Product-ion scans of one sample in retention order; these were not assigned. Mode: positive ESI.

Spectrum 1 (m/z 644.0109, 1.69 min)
86.065 20
127.062 21
155.059 32
171.055 20
189.068 22
261.111 66
280.085 31
286.129 42
317.067 18
363.077 17
383.121 30
474.203 29
642.319 20
644.010 100

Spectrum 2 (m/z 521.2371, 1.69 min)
136.051 16
155.059 6
233.113 5
261.110 100
262.112 20

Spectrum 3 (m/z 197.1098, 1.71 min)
70.032 47
72.048 13
98.031 13
100.047 12
124.086 41
137.046 6
141.115 12
152.084 5
153.043 16
154.051 100
155.057 6
169.112 26
180.082 6
197.109 45

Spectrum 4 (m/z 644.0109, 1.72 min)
129.078 22
143.094 15
155.059 26
171.055 17
189.068 27
261.109 76
272.078 39
280.087 28
286.126 42
287.085 24
383.122 35
384.133 15
474.197 15
644.009 100

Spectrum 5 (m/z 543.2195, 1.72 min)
283.093 100
284.096 18
317.069 4
335.082 12
345.068 3
363.078 4

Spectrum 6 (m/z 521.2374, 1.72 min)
70.032 3
107.021 4
136.051 15
155.059 6
233.112 4
261.109 100
262.113 19

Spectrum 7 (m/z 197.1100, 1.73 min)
70.032 45
72.048 14
98.031 19
100.047 12
124.086 43
137.047 5
141.115 14
152.084 5
153.043 17
154.051 100
155.056 6
169.112 26
180.082 6
197.110 40

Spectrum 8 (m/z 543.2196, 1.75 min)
283.093 100
284.096 18
299.059 4
317.070 6
335.081 16
345.068 5
363.079 6
541.236 3

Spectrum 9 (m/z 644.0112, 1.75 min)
129.075 37
130.041 25
136.050 24
189.068 34
261.110 91
272.077 52
280.085 46
286.127 38
287.087 24
335.080 30
383.124 74
410.202 29
474.200 36
644.007 100

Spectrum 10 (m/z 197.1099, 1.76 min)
70.032 41
72.047 14
98.031 24
100.047 12
124.086 45
126.052 5
137.047 5
141.115 16
153.043 15
154.051 100
155.055 6
169.112 32
180.082 6
197.110 39

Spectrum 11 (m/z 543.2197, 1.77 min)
197.109 5
283.093 100
284.096 19
299.059 6
317.070 9
335.081 22
336.084 4
345.065 6
363.078 9

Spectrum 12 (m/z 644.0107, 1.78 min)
155.059 43
189.066 51
257.091 35
261.109 100
262.112 34
272.076 78
280.084 47
286.125 59
318.065 33
335.084 29
358.059 36
383.124 100
474.198 83
644.008 91

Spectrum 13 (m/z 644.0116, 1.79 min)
129.076 44
155.060 34
189.071 30
261.110 100
272.076 32
280.085 38
286.128 40
287.081 34
330.067 27
335.081 55
383.123 79
474.200 62
642.322 28
644.012 90

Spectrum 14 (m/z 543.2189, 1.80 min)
127.062 3
197.109 6
257.091 4
283.093 100
284.096 18
299.058 5
317.070 8
335.083 24
345.067 7
363.075 8

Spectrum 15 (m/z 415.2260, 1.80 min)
127.061 8
129.076 7
144.057 24
155.059 8
156.055 6
169.112 12
183.130 8
197.108 8
217.078 8
219.094 100
220.096 10
223.079 7
237.106 21
244.113 6

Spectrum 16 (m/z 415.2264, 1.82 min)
70.031 10
127.060 10
129.077 11
144.057 18
147.054 9
155.059 15
169.113 18
183.130 9
187.087 10
197.108 9
219.093 100
220.097 15
237.106 32
238.109 9

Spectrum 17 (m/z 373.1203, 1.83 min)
84.048 12
86.065 18
127.062 7
129.077 34
130.977 100
136.050 9
148.989 76
155.059 8
167.002 45
176.986 56
194.998 32
261.109 9
283.094 7
335.082 9

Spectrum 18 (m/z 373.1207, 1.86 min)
84.049 19
86.066 11
129.077 54
130.977 100
148.989 77
167.001 24
176.986 59
194.999 30
197.111 10
261.110 9
280.083 11
283.095 14
317.072 8
335.083 14

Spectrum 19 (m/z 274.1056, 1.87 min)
120.054 7
130.040 100
131.044 10
132.054 3
146.036 12
157.054 5
158.038 4
170.039 3
188.051 9

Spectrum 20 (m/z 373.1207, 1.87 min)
84.049 23
86.066 21
129.077 54
130.977 100
136.051 15
148.989 98
167.002 62
176.987 73
194.999 29
197.110 15
261.110 11
280.083 11
283.091 18
335.081 21

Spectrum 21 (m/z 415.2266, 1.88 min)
70.031 14
110.043 13
129.077 14
155.060 9
156.053 9
169.112 37
183.128 19
197.110 18
219.093 100
220.097 15
223.077 10
237.104 26
254.134 9
260.146 8

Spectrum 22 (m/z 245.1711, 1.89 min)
70.032 17
84.049 15
86.066 100
110.044 9
120.054 22
121.041 6
125.045 6
129.077 9
130.039 56
130.976 8
148.986 6
154.052 13
158.036 6
181.077 14

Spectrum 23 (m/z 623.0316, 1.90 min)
289.930 7
331.943 12
351.951 8
393.963 21
413.970 13
415.966 14
455.981 18
457.979 5
475.988 21
477.985 34
540.004 100
541.007 9
558.016 32
623.032 91

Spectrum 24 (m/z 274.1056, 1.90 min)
120.054 10
130.040 100
131.044 8
132.056 3
146.037 13
157.053 6
158.037 3
170.039 4
188.051 9

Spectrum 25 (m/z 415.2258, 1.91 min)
70.031 12
84.050 6
86.066 6
110.044 8
129.076 10
136.051 6
156.055 8
169.113 28
183.129 14
197.110 13
219.093 100
220.098 17
237.104 22
254.137 7

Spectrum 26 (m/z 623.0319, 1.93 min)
331.944 11
351.953 8
353.946 5
393.965 21
413.970 14
415.965 14
455.983 21
457.977 6
475.990 19
477.985 31
540.004 98
541.006 8
558.015 32
623.031 100

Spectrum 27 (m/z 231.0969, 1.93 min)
118.039 5
130.039 18
143.049 47
144.056 10
146.036 12
154.042 12
156.058 10
157.065 12
158.074 100
159.077 6
167.052 4
168.060 29
169.065 6
188.052 3

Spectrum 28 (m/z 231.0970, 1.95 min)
118.038 8
130.040 21
143.049 46
144.055 11
146.037 9
154.043 14
156.058 11
157.066 11
158.074 100
159.078 8
167.052 4
168.059 32
169.066 6
188.052 5

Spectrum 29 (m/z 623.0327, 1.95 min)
289.931 8
331.945 12
351.952 8
393.964 22
413.972 14
415.966 15
455.983 19
457.977 6
475.989 23
477.986 38
540.004 100
541.006 10
558.014 34
623.032 98

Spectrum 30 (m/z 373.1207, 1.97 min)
70.032 17
84.049 18
86.065 18
116.043 14
127.060 16
129.077 56
130.977 100
143.058 20
148.990 90
167.002 34
171.056 22
176.987 72
194.999 26
197.111 21

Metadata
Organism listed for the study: Skin microbe isolates
MS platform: impact HD
Study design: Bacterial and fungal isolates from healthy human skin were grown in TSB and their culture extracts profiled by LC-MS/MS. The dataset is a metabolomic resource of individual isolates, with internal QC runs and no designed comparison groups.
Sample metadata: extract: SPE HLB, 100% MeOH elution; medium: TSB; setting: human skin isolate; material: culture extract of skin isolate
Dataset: Human Skin Microbiome Isolates
Tags: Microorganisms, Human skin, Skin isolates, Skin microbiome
